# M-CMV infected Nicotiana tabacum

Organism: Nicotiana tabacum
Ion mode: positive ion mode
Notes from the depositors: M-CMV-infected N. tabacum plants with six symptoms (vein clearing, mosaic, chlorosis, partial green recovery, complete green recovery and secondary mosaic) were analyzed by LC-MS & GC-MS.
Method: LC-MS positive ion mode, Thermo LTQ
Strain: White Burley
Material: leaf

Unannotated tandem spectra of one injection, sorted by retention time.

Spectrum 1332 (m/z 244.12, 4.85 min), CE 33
strong (>30%): 226.17

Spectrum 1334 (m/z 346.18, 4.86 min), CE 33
strong (>30%): 172.97 275.19 293.21 310.99
medium (5-30%): 155.12 212.94 328.39
weak (<5%): 109.05 195.12 235.18 252.93 257.32 284.26 285.34 309.59 313.16 327.18 329.32

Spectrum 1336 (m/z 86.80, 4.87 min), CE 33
strong (>30%): 86.84
weak (<5%): 68.95 69.89

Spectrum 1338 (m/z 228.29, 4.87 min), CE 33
strong (>30%): 175.02 193.20 210.16 211.15
medium (5-30%): 158.90
weak (<5%): 95.06 96.91 109.12 110.97 129.02 133.02 134.96 147.13 151.08 176.16 194.17 209.13 212.20

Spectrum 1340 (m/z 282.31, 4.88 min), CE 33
strong (>30%): 250.16
medium (5-30%): 251.20

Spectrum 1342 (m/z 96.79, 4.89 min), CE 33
strong (>30%): 96.89
weak (<5%): 68.99

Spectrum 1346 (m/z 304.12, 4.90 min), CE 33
strong (>30%): 286.78
medium (5-30%): 199.11 212.30 285.27 286.15
weak (<5%): 90.97 111.00 121.99 213.25 247.08 257.06 267.33 271.08 272.13 273.25

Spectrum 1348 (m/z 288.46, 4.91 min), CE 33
strong (>30%): 269.32 270.34
medium (5-30%): 87.97 102.02 105.88 244.26 271.48
weak (<5%): 145.03 159.10 187.12 199.03 201.22 213.25 221.09 227.18 229.24 231.15 245.22

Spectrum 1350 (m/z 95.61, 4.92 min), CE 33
strong (>30%): 95.00 95.97

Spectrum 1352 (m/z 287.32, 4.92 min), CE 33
strong (>30%): 268.31 269.29
medium (5-30%): 173.03 199.15 203.16 213.17 227.23 229.21 243.23 270.33
weak (<5%): 105.97 145.16 159.07 185.23 187.26 201.19 231.08 245.28

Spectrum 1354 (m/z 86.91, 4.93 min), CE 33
strong (>30%): 86.90
weak (<5%): 68.91

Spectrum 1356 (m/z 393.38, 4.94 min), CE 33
strong (>30%): 361.37
medium (5-30%): 362.36
